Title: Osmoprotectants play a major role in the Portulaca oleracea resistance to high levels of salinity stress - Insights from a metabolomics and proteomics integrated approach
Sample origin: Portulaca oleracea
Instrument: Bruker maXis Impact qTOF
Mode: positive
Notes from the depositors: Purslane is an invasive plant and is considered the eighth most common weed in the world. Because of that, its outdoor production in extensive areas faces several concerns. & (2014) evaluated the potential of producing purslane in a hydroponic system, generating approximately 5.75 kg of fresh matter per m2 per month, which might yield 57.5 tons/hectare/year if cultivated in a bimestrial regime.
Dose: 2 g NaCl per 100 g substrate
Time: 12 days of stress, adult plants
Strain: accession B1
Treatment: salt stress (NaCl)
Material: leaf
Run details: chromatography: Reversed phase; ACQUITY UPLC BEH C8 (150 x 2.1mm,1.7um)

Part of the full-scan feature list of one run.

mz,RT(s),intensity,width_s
526.4,957,9.2e3,27
394.4,957,3.2e3,21
531.4,958,5.4e3,20
482.4,958,8.4e3,27
487.4,958,9.4e3,25
333.3,958,5.5e3,14
421.4,958,4.2e3,19
87.0,958,4.1e3,43
399.3,959,1.6e4,24
579.9,959,3.4e3,20
507.9,959,2.7e3,18
443.3,959,1.4e4,26
377.3,959,8.7e3,26
438.4,959,5.5e3,24
488.4,959,3.0e3,6
355.3,960,1.7e4,15
400.3,960,4.3e3,24
102.1,960,1.1e4,3
371.3,960,2.7e3,8
598.5,961,2.8e3,6
559.4,962,3.0e3,5
102.1,962,9.7e3,1
613.5,964,3.1e3,8
102.1,964,1.1e4,3
393.3,964,2.7e3,6
619.4,964,2.6e3,8
531.4,965,4.8e3,8
575.4,965,3.6e3,9
503.3,966,3.1e3,26
195.1,967,3.6e3,14
102.1,969,1.1e4,3
102.1,970,1.1e4,5
256.3,972,9.5e3,6
256.3,973,2.9e3,16
217.1,976,3.6e3,66
102.1,976,1.2e4,2
413.3,976,3.8e3,5
425.3,977,4.9e3,5
102.1,979,1.1e4,5
283.3,979,5.6e3,2
284.3,979,3.2e3,49
369.3,980,5.2e3,5
273.1,980,7.5e3,104
311.3,980,3.3e3,9
283.3,981,8.7e3,2
265.3,982,6.2e3,5
194.1,982,2.8e3,5
247.2,982,3.1e3,5
282.3,983,4.9e4,6
102.1,983,1.0e4,3
398.3,984,2.9e3,17
696.0,985,2.9e3,40
270.3,986,4.7e3,6
393.3,987,8.0e3,2
375.3,987,2.6e3,20
397.3,987,9.7e3,18
413.3,987,6.1e3,10
429.2,989,2.6e3,10
371.2,990,3.1e3,21
102.1,992,1.1e4,17
393.3,995,4.2e4,7
371.3,995,6.3e3,7
457.3,995,3.1e3,3
413.3,996,3.1e3,8
409.3,996,7.1e3,10
259.2,996,2.8e3,11
457.3,998,4.1e3,13
323.1,1003,8.6e3,7
479.2,1003,6.1e3,10
435.3,1003,3.2e3,12
495.2,1004,5.4e3,10
305.1,1004,9.9e3,12
393.3,1005,5.2e3,4
101.1,1007,1.2e4,93
393.3,1009,4.7e3,4
667.5,1010,2.6e3,25
606.4,1010,2.7e3,15
393.3,1012,5.1e3,4
666.9,1012,3.3e3,19
130.2,1013,4.3e3,7
609.4,1014,3.3e3,19
371.2,1014,6.3e3,12
611.4,1014,4.7e3,7
309.1,1014,4.2e3,95
124.0,1014,1.3e4,7
439.1,1015,2.7e3,6
178.1,1015,1.5e4,9
325.3,1015,6.8e3,6
145.0,1015,6.1e3,15
611.9,1015,3.0e3,9
608.9,1015,3.9e3,22
393.3,1015,2.9e3,4
122.0,1016,2.8e4,17
227.0,1016,1.2e4,5
669.4,1016,3.9e3,6
102.1,1016,2.8e4,10
91.0,1016,1.0e4,6
256.3,1016,3.9e3,11
159.0,1017,5.7e3,5
261.1,1017,3.6e3,77
